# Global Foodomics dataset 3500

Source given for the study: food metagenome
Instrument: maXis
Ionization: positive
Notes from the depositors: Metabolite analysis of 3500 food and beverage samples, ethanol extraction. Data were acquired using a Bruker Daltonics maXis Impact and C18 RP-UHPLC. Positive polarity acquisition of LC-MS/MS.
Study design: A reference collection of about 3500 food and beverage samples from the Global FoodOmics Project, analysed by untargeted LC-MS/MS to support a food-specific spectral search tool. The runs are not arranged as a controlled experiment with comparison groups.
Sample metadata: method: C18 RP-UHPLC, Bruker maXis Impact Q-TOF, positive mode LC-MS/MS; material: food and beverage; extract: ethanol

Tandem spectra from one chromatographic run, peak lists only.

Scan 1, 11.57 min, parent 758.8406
* 151.083/6044
* 157.097/6266
* 175.130/5671
* 402.244/7910
* 433.264/7088
* 490.302/7684
* 490.796/9479
* 609.366/7609
* 715.192/9999
* 715.445/8280
* 755.446/6417
* 755.809/8204
* 756.455/8204
* 756.828/7386
* 756.978/9328

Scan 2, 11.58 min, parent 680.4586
* 117.087/1638
* 175.126/2047
* 402.242/1276
* 429.276/1260
* 431.265/1496
* 431.775/1417
* 447.279/1921
* 460.787/2409
* 496.311/1307
* 607.373/1291
* 677.398/1842
* 678.103/2173
* 678.425/9999
* 678.674/7968
* 678.926/8471

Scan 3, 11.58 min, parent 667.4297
* 418.242/449
* 438.283/454
* 651.420/508
* 667.432/9999

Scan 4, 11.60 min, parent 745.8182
* 233.167/219
* 402.232/209
* 409.263/200
* 438.279/307
* 447.277/326
* 453.792/217
* 468.296/355
* 496.311/209
* 526.331/214
* 703.936/200
* 704.197/278
* 704.438/331
* 737.496/195
* 739.457/238
* 745.817/9999

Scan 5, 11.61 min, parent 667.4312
* 117.089/400
* 186.116/451
* 380.233/413
* 409.259/557
* 438.767/392
* 447.282/328
* 533.327/345
* 667.434/9999

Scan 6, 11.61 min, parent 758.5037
* 117.088/5535
* 133.082/9999
* 186.121/7422
* 233.165/5595
* 380.228/8428
* 389.238/6286
* 403.238/6541
* 409.252/7482
* 438.279/6100
* 490.298/6601
* 497.317/5280
* 548.344/5785
* 621.391/6601
* 715.446/9684
* 755.440/7607
* 755.818/4967
* 756.465/8803
* 756.974/6035

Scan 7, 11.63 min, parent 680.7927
* 175.131/2593
* 186.120/2124
* 409.255/3408
* 431.267/2494
* 447.292/2296
* 490.309/3530
* 505.319/2815
* 563.358/2863
* 607.381/2272
* 677.425/3308
* 678.439/4790
* 678.684/9999
* 678.929/6518
* 679.184/2247

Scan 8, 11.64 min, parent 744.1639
* 87.041/7841
* 186.116/5864
* 233.166/7035
* 333.178/5371
* 380.224/8393
* 381.231/5556
* 389.237/6479
* 409.258/5864
* 438.286/7529
* 447.279/9999
* 468.285/8764
* 497.811/6420
* 505.312/6293
* 526.321/6235
* 584.871/5678
* 679.444/6542
* 704.191/6913
* 741.234/7099

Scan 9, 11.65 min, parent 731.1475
* 405.234/236
* 637.398/211
* 693.186/376
* 693.451/220
* 727.939/214
* 728.446/242
* 729.466/244
* 731.142/9999

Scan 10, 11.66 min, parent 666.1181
* 175.126/8847
* 313.187/4555
* 342.213/6860
* 351.216/5288
* 380.740/5756
* 389.243/7382
* 409.260/9999
* 438.278/9999
* 447.276/6176
* 467.801/4660
* 475.273/4345
* 496.314/9477
* 505.321/4921
* 525.844/5185
* 563.361/6127
* 621.408/8061
* 651.755/5390
* 663.439/7275

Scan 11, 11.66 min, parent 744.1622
* 117.090/7060
* 158.088/5732
* 380.232/5942
* 381.724/6435
* 388.234/6503
* 409.249/7201
* 409.759/7270
* 410.247/7411
* 447.278/6152
* 468.289/6991
* 497.309/9579
* 504.326/6572
* 555.342/6713
* 584.862/6083
* 621.408/6225
* 739.463/6083
* 741.214/8461
* 741.463/9999

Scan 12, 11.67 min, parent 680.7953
* 117.086/5634
* 380.242/7675
* 409.259/5912
* 431.261/6054
* 438.778/5986
* 447.277/9223
* 496.314/5351
* 525.339/6689
* 563.370/5776
* 621.420/5912
* 677.404/6762
* 677.449/7607
* 677.780/9999
* 678.407/7533
* 678.683/8730
* 679.209/5493

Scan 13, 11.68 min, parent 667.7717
* 117.087/216
* 186.117/302
* 313.190/148
* 371.222/174
* 380.233/189
* 380.738/194
* 389.247/300
* 409.257/453
* 429.268/159
* 438.781/185
* 447.283/276
* 505.330/194
* 525.337/256
* 533.330/156
* 563.361/151
* 621.404/257
* 651.750/153
* 667.771/9999

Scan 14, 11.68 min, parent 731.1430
* 133.084/177
* 208.144/154
* 371.226/216
* 388.239/177
* 409.256/156
* 438.265/154
* 446.266/189
* 447.283/179
* 475.290/179
* 489.826/148
* 504.307/173
* 534.323/152
* 562.359/185
* 563.363/152
* 637.400/146
* 729.450/175
* 731.142/9999

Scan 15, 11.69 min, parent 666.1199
* 157.098/7743
* 175.128/3830
* 351.222/4475
* 371.232/5683
* 389.235/6772
* 394.230/4152
* 409.261/7255
* 409.763/4597
* 438.274/9999
* 439.282/4516
* 447.286/7416
* 467.290/7782
* 467.801/4838
* 496.319/5483
* 496.815/4274
* 505.323/6493
* 621.402/4797
* 663.436/5844

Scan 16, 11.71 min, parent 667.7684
* 117.089/184
* 215.137/148
* 313.188/118
* 371.227/188
* 380.232/182
* 389.241/247
* 409.257/295
* 438.269/127
* 447.284/216
* 467.294/201
* 467.793/136
* 496.322/242
* 496.811/117
* 505.316/201
* 525.331/150
* 563.352/218
* 621.399/268
* 667.771/9999

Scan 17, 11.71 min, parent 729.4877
* 350.212/1902
* 380.238/3401
* 417.260/2036
* 447.278/2304
* 496.318/1767
* 505.322/2639
* 563.362/2639
* 621.393/1924
* 686.417/2348
* 693.193/2527
* 725.946/4384
* 726.214/6977
* 726.462/9999
* 726.703/2661
* 726.966/3132
* 727.445/3803
* 727.944/2036
* 727.984/1811

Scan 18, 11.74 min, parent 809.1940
* 184.069/494
* 433.270/414
* 512.318/305
* 563.352/426
* 679.438/402
* 805.544/341
* 809.187/9999

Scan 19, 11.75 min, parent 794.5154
* 751.720/595
* 751.970/352
* 752.250/339
* 792.504/364
* 794.512/9999

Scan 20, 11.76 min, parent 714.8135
* 175.128/5691
* 424.258/5903
* 511.325/5345
* 540.341/5764
* 563.368/7636
* 593.372/9999
* 621.405/7013
* 667.430/9861
* 671.168/5972
* 711.399/5414
* 712.426/5345

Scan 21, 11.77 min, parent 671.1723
* 667.435/2129
* 667.771/9999
* 668.105/8905
* 668.440/3923
* 668.773/2042
* 669.109/703
* 671.174/2196

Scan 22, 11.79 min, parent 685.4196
* 667.436/273
* 667.773/183
* 671.183/201
* 671.425/185
* 681.939/401
* 682.106/378
* 682.184/950
* 682.441/1744
* 682.685/583
* 682.776/468
* 682.922/245
* 683.122/193
* 683.419/331
* 685.419/9999

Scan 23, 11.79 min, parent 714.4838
* 331.189/3971
* 409.768/3823
* 424.253/4117
* 438.278/6470
* 447.281/3725
* 467.295/9999
* 505.318/5000
* 651.420/4854
* 666.436/4411
* 679.427/6425
* 711.123/6470
* 711.432/7304
* 711.797/5932

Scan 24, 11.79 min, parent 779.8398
* 184.069/903
* 475.796/370
* 519.327/555
* 551.323/335
* 607.373/555
* 608.375/340
* 663.437/503
* 740.719/576
* 740.964/366
* 779.841/9999

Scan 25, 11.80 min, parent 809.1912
* 157.119/515
* 184.068/295
* 380.238/401
* 447.273/454
* 505.318/602
* 563.345/386
* 809.192/9999

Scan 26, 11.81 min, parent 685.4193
* 497.271/59
* 681.927/111
* 682.180/123
* 682.431/177
* 685.419/9999

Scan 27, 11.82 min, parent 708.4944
* 439.193/1249
* 495.194/433
* 495.253/7670
* 496.259/2400
* 497.263/544
* 551.314/9486
* 552.318/4170
* 553.321/537
* 607.377/9999
* 608.378/4541
* 609.385/676
* 663.436/7978
* 664.439/4692
* 665.440/869
* 705.441/560
* 706.116/335
* 706.776/319
* 708.496/762

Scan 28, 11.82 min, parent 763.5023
* 101.068/9999
* 102.070/362

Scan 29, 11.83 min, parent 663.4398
* 380.232/1623
* 438.772/904
* 439.189/2578
* 447.279/1146
* 467.292/1272
* 495.252/9999
* 496.257/3891
* 551.314/7968
* 552.322/2920
* 563.360/1155
* 607.372/6152
* 608.381/2318
* 659.913/3237
* 660.169/5112
* 660.420/7572
* 660.676/3781
* 660.926/1197
* 663.437/2444

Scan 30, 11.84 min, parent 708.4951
* 424.258/727
* 439.195/1404
* 495.200/689
* 495.256/7948
* 496.264/2737
* 497.257/606
* 551.317/8993
* 552.320/3535
* 553.316/568
* 607.376/9999
* 608.378/4108
* 609.382/1232
* 663.436/8857
* 664.440/5488
* 665.447/1104
* 693.189/874
* 704.954/906
* 706.461/1034

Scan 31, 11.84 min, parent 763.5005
* 101.069/9999
* 102.072/933
* 504.318/712
* 627.516/646

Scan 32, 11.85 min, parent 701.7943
* 467.306/318
* 698.424/310
* 699.450/342
* 701.794/9999

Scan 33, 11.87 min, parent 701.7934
* 117.090/354
* 175.126/240
* 380.737/230
* 389.231/238
* 409.764/216
* 431.267/227
* 431.768/211
* 447.283/216
* 467.299/213
* 496.322/243
* 525.342/305
* 547.345/224
* 699.429/284
* 701.794/9999

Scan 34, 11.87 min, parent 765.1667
* 101.068/882
* 762.478/558
* 762.969/408
* 763.233/558
* 765.167/9999

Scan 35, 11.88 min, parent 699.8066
* 431.263/2690
* 431.767/3930
* 489.809/3242
* 659.914/3103
* 682.191/3723
* 696.434/7895
* 696.698/6069
* 696.794/2861
* 696.948/9999
* 697.196/4931
* 697.438/4274

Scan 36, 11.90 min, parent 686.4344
* 175.131/346
* 394.224/326
* 409.261/590
* 417.234/354
* 679.443/407
* 683.411/419
* 686.433/9999

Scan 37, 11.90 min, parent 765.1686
* 101.069/456
* 341.294/235
* 409.263/353
* 439.263/197
* 467.296/284
* 497.306/235
* 729.706/218
* 738.490/200
* 762.476/471
* 762.710/218
* 762.983/491
* 765.166/9999

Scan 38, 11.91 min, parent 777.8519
* 151.081/6921
* 432.258/7348
* 519.314/8971
* 548.840/7175
* 679.445/9999

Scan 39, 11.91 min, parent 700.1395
* 447.299/1924
* 460.286/3266
* 518.333/2710
* 644.580/1999
* 682.178/2228
* 696.437/8710
* 696.692/7367
* 696.946/9999
* 697.120/2405
* 697.194/6000
* 697.443/6630

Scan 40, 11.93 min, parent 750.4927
* 701.810/545
* 707.696/425
* 750.490/9999

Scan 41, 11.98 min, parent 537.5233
* 281.289/1438
* 282.273/9999
* 283.276/1535
* 299.298/1781
* 537.531/396

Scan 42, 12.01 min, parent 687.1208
* 117.088/172
* 186.118/141
* 380.237/152
* 389.242/143
* 409.259/219
* 438.276/279
* 438.777/229
* 447.280/308
* 467.294/150
* 490.290/125
* 496.326/232
* 496.818/195
* 505.324/254
* 563.368/124
* 621.405/284
* 679.441/210
* 685.427/1809
* 687.120/9999

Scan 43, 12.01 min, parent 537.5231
* 281.289/1774
* 282.272/9999
* 283.276/2207
* 299.299/1990
* 300.299/467
* 537.527/540

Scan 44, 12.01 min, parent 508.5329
* 284.291/502
* 285.297/390
* 508.534/9999

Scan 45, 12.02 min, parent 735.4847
* 380.238/838
* 453.286/555
* 696.437/512
* 733.229/476
* 735.483/9999

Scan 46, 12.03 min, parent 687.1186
* 380.239/168
* 389.239/244
* 409.257/313
* 409.761/306
* 438.273/371
* 447.273/243
* 467.298/228
* 496.320/294
* 496.820/156
* 505.327/208
* 562.352/177
* 563.368/373
* 621.403/182
* 679.451/330
* 680.444/156
* 685.357/214
* 685.427/1832
* 687.121/9999

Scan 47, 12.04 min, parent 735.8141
* 117.090/410
* 687.113/414
* 733.226/310
* 735.818/9999

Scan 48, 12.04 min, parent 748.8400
* 467.294/8900
* 475.302/9999
* 562.357/8700
* 701.786/7699
* 745.809/8300

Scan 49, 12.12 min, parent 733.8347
* 438.283/8022
* 482.310/7300
* 706.459/6938
* 730.209/9999

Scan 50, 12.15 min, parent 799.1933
* 117.090/332
* 795.530/388
* 797.602/612
* 799.193/9999

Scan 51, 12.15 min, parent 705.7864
* 423.254/630
* 705.788/9999

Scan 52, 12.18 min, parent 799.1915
* 410.258/378
* 467.307/335
* 519.316/469
* 548.348/335
* 577.354/327
* 661.534/443
* 795.523/340
* 797.531/366
* 797.615/568
* 799.189/9999

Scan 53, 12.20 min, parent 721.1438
* 518.840/339
* 661.520/517
* 718.960/410
* 719.473/495
* 721.143/9999

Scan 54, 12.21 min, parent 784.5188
* 184.070/1121
* 784.516/9999

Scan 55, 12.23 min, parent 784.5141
* 117.090/380
* 184.073/472
* 410.248/422
* 417.258/434
* 439.266/341
* 784.519/9999

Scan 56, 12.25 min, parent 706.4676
* 438.286/590
* 447.283/316
* 467.294/612
* 496.837/423
* 505.323/360
* 525.343/393
* 563.360/286
* 621.401/330
* 690.770/282
* 706.473/9999

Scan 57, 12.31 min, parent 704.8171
* 117.089/4599
* 380.232/4865
* 409.260/9999
* 409.762/4223
* 423.252/4973
* 438.778/5292
* 467.299/5024
* 467.809/4973
* 496.321/8608
* 496.828/6362
* 505.327/5829
* 525.852/4170
* 679.446/9198

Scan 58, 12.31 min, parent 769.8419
* 766.496/714
* 769.842/9999

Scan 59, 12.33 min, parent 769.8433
* 388.232/465
* 438.288/316
* 446.273/300
* 467.299/335
* 504.320/600
* 766.248/363
* 766.496/414
* 769.844/9999

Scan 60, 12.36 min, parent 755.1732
* 453.289/635
* 554.361/662
* 687.546/627
* 688.567/531
* 706.480/586
* 755.170/9999

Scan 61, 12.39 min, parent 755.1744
* 389.241/468
* 453.286/388
* 687.540/856
* 688.551/514
* 709.454/398
* 755.169/9999

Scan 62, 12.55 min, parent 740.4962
* 467.306/614
* 736.732/1109
* 736.967/1234
* 737.226/1860
* 737.489/1069
* 740.495/9999

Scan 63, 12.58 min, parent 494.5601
* 242.280/514
* 270.315/499
* 381.791/399
* 492.549/1548
* 494.560/9999

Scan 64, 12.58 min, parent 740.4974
* 373.231/411
* 518.343/508
* 736.973/1222
* 737.228/1059
* 737.485/643
* 740.498/9999

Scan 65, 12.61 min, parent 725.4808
* 438.284/1209
* 496.326/695
* 505.315/686
* 661.533/901
* 685.423/978
* 722.982/669
* 725.486/9999

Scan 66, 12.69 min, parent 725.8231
* 117.089/290
* 409.260/404
* 438.283/265
* 447.291/345
* 495.327/348
* 496.327/250
* 496.819/281
* 525.353/253
* 554.363/299
* 679.448/268
* 685.429/512
* 686.437/361
* 725.823/9999

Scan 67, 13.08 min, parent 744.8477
* 117.093/763
* 447.291/779
* 603.535/1148
* 604.542/1047
* 744.841/9999
